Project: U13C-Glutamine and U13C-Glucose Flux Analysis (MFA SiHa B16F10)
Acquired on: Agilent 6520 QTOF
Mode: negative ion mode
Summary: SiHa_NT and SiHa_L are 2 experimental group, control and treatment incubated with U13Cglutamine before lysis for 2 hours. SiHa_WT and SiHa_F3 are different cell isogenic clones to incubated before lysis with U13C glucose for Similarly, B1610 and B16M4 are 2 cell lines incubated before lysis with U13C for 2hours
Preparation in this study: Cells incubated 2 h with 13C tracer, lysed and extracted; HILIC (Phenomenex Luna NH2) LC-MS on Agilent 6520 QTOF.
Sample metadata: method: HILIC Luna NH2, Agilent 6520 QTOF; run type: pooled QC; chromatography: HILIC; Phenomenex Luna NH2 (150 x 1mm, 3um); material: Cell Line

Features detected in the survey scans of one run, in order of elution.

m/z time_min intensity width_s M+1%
547.189 28.70 1.4e3 12 -
411.246 28.70 1.2e3 16 -
367.358 28.72 2.7e3 25 27
473.292 28.72 1.3e3 21 -
431.229 28.72 1.2e3 24 -
441.135 28.72 1.2e3 9 -
313.253 28.73 1.6e3 58 -
763.175 28.73 1.5e3 31 -
661.201 28.73 1.3e3 52 47
177.040 28.75 3.3e3 81 -
168.964 28.77 1.4e3 24 -
272.103 28.77 1.4e3 66 -
475.298 28.77 1.3e3 20 -
627.358 28.78 1.2e3 44 -
465.145 28.80 1.8e3 10 -
433.977 28.80 1.4e3 162 -
659.200 28.82 3.3e3 74 53
437.973 28.82 1.3e3 149 -
290.059 28.82 1.3e3 8 -
413.864 28.83 2.5e3 15 -
345.015 28.83 1.8e3 37 -
235.182 28.83 1.6e3 25 -
288.915 28.88 1.6e3 11 -
381.375 28.88 1.3e3 25 -
291.100 28.90 1.9e3 18 -
263.099 28.90 1.5e3 10 -
275.882 28.92 1.8e3 34 -
249.025 28.92 1.7e3 18 -
276.879 28.92 1.2e3 17 -
176.928 28.93 1.3e3 91 -
596.821 28.93 1.2e3 40 -
209.072 28.95 1.4e3 10 -
453.397 28.95 1.2e3 12 -
432.262 28.97 1.7e3 49 -
150.941 28.98 1.2e3 15 -
290.064 29.00 1.4e3 4 -
277.123 29.00 1.4e3 60 -
288.912 29.02 1.8e3 24 -
263.100 29.03 1.7e3 8 -
330.911 29.07 1.2e3 25 -
